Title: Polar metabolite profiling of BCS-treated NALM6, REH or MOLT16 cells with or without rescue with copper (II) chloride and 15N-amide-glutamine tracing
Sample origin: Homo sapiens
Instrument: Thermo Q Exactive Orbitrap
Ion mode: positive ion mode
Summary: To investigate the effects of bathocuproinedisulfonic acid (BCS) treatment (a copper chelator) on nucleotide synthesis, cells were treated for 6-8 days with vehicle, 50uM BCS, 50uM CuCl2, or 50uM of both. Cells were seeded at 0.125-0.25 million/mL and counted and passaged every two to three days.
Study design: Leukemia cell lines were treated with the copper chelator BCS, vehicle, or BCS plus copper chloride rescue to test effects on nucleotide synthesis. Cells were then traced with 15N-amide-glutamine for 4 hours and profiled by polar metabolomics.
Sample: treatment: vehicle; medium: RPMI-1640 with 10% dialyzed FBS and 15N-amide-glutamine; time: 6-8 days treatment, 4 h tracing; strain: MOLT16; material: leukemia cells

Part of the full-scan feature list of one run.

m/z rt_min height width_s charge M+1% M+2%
135.077 18.20 1.3e5 32 - - -
440.942 18.23 1.5e5 39 - - -
143.040 18.25 3.3e5 245 - - -
244.932 18.28 1.1e5 236 - - -
119.040 18.28 8.6e4 144 - - -
157.134 18.30 7.4e4 285 - - -
462.925 18.30 6.8e4 37 - - -
198.001 18.36 1.1e5 184 - - -
344.891 18.36 8.1e4 169 - - -
274.943 18.38 6.3e4 118 - - -
374.902 18.46 4.2e5 127 1 16 -
221.017 18.46 9.8e4 242 - - -
438.840 18.48 1.3e5 96 - - -
422.866 18.48 1.1e5 93 1 24 -
120.972 18.51 8.3e4 144 - - -
418.892 18.56 8.4e4 99 - - -
162.929 18.56 6.6e4 151 - - -
144.928 18.59 5.6e5 88 - - -
202.922 18.59 1.6e5 43 - - -
378.873 18.59 8.8e4 43 - - -
360.863 18.59 6.2e4 53 - - -
203.956 18.59 6.2e4 119 - - -
296.925 18.61 2.4e5 59 - - -
161.050 18.61 1.4e5 145 - - -
186.944 18.64 3.3e5 46 1 13 13
266.914 18.64 9.7e4 54 - - -
366.872 18.64 6.1e4 49 - - -
226.937 18.67 2.2e5 18 - - -
218.949 18.67 1.3e5 18 - - -
362.897 18.67 1.2e5 15 - - -
202.934 18.67 1.0e5 29 - - -
400.855 18.67 7.5e4 17 - - -
164.930 18.67 7.5e4 71 - - -
75.055 18.67 7.0e4 269 - - -
184.920 18.67 6.7e4 34 - - -
444.847 18.67 6.6e4 31 - - -
292.907 18.69 2.0e5 11 1 16 14
356.855 18.69 1.1e5 11 - - -
308.885 18.69 8.0e4 11 - - -
398.871 18.72 1.4e5 9 - - -
396.847 18.72 8.7e4 11 - - -
462.820 18.72 6.0e4 8 - - -
676.767 18.74 6.4e4 9 - - -
139.123 18.79 2.9e5 556 - - -
136.084 18.79 6.9e4 198 - - -
144.139 18.82 6.1e4 409 - - -
128.948 18.84 8.4e5 6 - - -
250.177 18.84 7.9e4 14 - - -
170.097 18.87 2.2e5 564 - - -
440.942 18.87 1.6e5 13 - - -
138.092 18.87 9.4e4 466 - - -
90.091 18.87 7.3e4 423 - - -
740.781 18.89 1.6e5 7 - - -
261.130 18.89 1.5e5 7 - - -
175.090 18.89 1.1e5 21 - - -
294.872 18.91 1.8e5 36 - - -
288.195 18.91 1.6e5 104 - - -
237.163 18.91 1.4e5 95 - - -
292.875 18.94 5.2e5 35 - - -
106.972 18.94 3.5e5 33 - - -
464.843 18.94 2.2e5 12 - - -
213.160 18.94 2.2e5 171 - - -
128.945 18.96 7.5e5 12 - - -
266.172 18.96 3.5e5 57 - - -
938.276 18.96 2.0e5 9 - - -
70.315 18.96 1.7e5 6 - - -
438.832 18.96 1.6e5 7 - - -
70.753 18.96 1.3e5 22 - - -
72.081 18.96 1.1e5 21 - - -
128.916 18.99 6.6e5 10 - - -
129.139 18.99 4.8e5 49 - - -
865.279 18.99 2.5e5 26 - - -
163.112 18.99 2.2e5 383 - - -
79.646 18.99 2.1e5 20 - - -
128.937 19.01 3.4e5 30 - - -
311.218 19.01 2.7e5 28 - - -
484.895 19.01 2.5e5 48 - - -
128.932 19.01 2.5e5 16 - - -
582.339 19.01 2.3e5 9 - - -
193.131 19.01 1.8e5 35 - - -
88.022 19.01 1.8e5 30 - - -
802.780 19.04 8.2e5 17 - - -
885.791 19.04 4.6e5 19 1 53 -
663.846 19.04 3.1e5 28 - - -
908.743 19.04 3.0e5 14 - - -
929.757 19.04 3.0e5 16 - - -
731.750 19.04 2.7e5 9 - - -
633.346 19.04 2.4e5 25 - - -
226.905 19.04 2.4e5 17 - - -
378.878 19.04 2.1e5 41 - - -
687.796 19.06 7.7e5 23 - - -
717.829 19.06 7.6e5 22 1 51 -
554.812 19.06 6.7e5 23 - - -
813.772 19.06 6.6e5 20 - - -
699.792 19.06 6.6e5 22 1 53 -
404.885 19.06 6.0e5 25 - - -
823.292 19.06 5.0e5 16 - - -
855.759 19.06 4.9e5 17 - - -
793.760 19.06 4.9e5 6 - - -
939.746 19.06 4.8e5 22 - - -
897.753 19.06 4.7e5 26 - - -
907.275 19.06 4.4e5 19 - - -
398.839 19.06 4.2e5 19 - - -
801.308 19.06 4.2e5 16 - - -
695.846 19.06 4.1e5 23 - - -
613.336 19.06 2.9e5 28 - - -
843.297 19.06 2.8e5 22 - - -
677.306 19.06 2.7e5 12 - - -
941.715 19.06 2.6e5 14 - - -
82.089 19.06 2.2e5 22 - - -
657.302 19.06 2.1e5 22 - - -
504.805 19.06 1.7e5 33 - - -
603.820 19.08 8.2e5 20 2 38 -
886.760 19.08 6.3e5 22 - - -
972.716 19.08 6.2e5 16 - - -
340.859 19.08 6.1e5 32 - - -
697.317 19.08 6.1e5 14 - - -
583.810 19.08 6.0e5 16 - - -
528.856 19.08 5.7e5 25 - - -
783.772 19.08 4.9e5 22 - - -
949.261 19.08 4.7e5 20 - - -
728.318 19.08 4.6e5 22 - - -
625.799 19.08 4.6e5 19 - - -
686.326 19.08 4.3e5 26 2 80 -
675.333 19.08 4.2e5 14 - - -
455.863 19.08 3.6e5 17 - - -
70.315 19.08 3.3e5 10 - - -
113.107 19.08 3.3e5 62 - - -
747.828 19.08 3.2e5 22 - - -
761.790 19.08 3.1e5 23 - - -
70.754 19.08 2.9e5 17 - - -
719.801 19.08 2.8e5 14 - - -
519.820 19.08 2.6e5 19 - - -
960.253 19.08 2.5e5 14 - - -
250.948 19.08 2.2e5 17 - - -
91.420 19.08 1.9e5 17 - - -
645.808 19.11 7.3e5 19 - - -
771.777 19.11 5.6e5 20 - - -
824.762 19.11 3.8e5 20 - - -
104.008 19.11 3.6e5 33 - - -
976.662 19.11 3.1e5 23 - - -
981.736 19.11 2.7e5 26 - - -
447.347 19.11 2.7e5 19 - - -
876.272 19.11 2.7e5 25 - - -
466.886 19.11 2.7e5 26 - - -
889.741 19.11 2.6e5 23 - - -
170.097 19.11 2.3e5 58 - - -
918.265 19.11 2.3e5 17 - - -
292.907 19.11 2.1e5 32 - - -
290.883 19.11 1.8e5 22 - - -
85.219 19.11 1.5e5 30 - - -
107.641 19.11 1.5e5 19 - - -
95.217 19.11 1.4e5 9 - - -
497.856 19.13 8.3e5 20 - - -
84.964 19.13 7.7e5 20 - - -
979.763 19.13 7.2e5 17 - - -
917.764 19.13 7.1e5 29 - - -
946.786 19.13 7.1e5 22 - - -
862.805 19.13 7.1e5 17 - - -
932.702 19.13 6.7e5 22 - - -
770.307 19.13 6.6e5 14 - - -
625.785 19.13 6.3e5 20 - - -
442.900 19.13 4.9e5 29 - - -
781.298 19.13 4.7e5 17 - - -
812.301 19.13 4.4e5 22 - - -
834.282 19.13 4.0e5 14 - - -
298.921 19.13 3.8e5 28 - - -
624.327 19.13 3.7e5 19 - - -
572.821 19.13 3.3e5 10 - - -
317.915 19.13 2.8e5 19 - - -
792.289 19.13 2.8e5 10 - - -
500.330 19.13 2.7e5 10 - - -
105.042 19.13 2.3e5 29 - - -
73.196 19.13 2.2e5 20 - - -
100.752 19.13 2.1e5 16 - - -
101.071 19.13 2.0e5 28 - - -
98.310 19.13 1.9e5 17 - - -
77.642 19.13 1.6e5 20 - - -
937.775 19.16 9.4e5 20 - - -
656.799 19.16 8.0e5 19 - - -
466.855 19.16 6.0e5 26 - - -
297.920 19.16 5.6e5 26 - - -
168.954 19.16 4.6e5 25 - - -
739.310 19.16 4.3e5 23 - - -
72.758 19.16 4.0e5 19 - - -
711.751 19.16 3.7e5 30 - - -
705.833 19.16 3.7e5 19 - - -
980.263 19.16 3.6e5 17 - - -
234.898 19.16 3.2e5 13 - - -
877.743 19.16 3.0e5 19 - - -
315.935 19.16 1.9e5 14 - - -
103.195 19.16 1.5e5 10 - - -
550.839 19.18 9.2e5 22 - - -
234.927 19.18 7.8e5 29 - - -
848.713 19.18 7.4e5 19 - - -
954.679 19.18 7.3e5 20 - - -
88.076 19.18 6.6e5 26 - - -
559.854 19.18 6.1e5 17 - - -
465.885 19.18 5.9e5 23 - - -
413.859 19.18 5.7e5 19 - - -
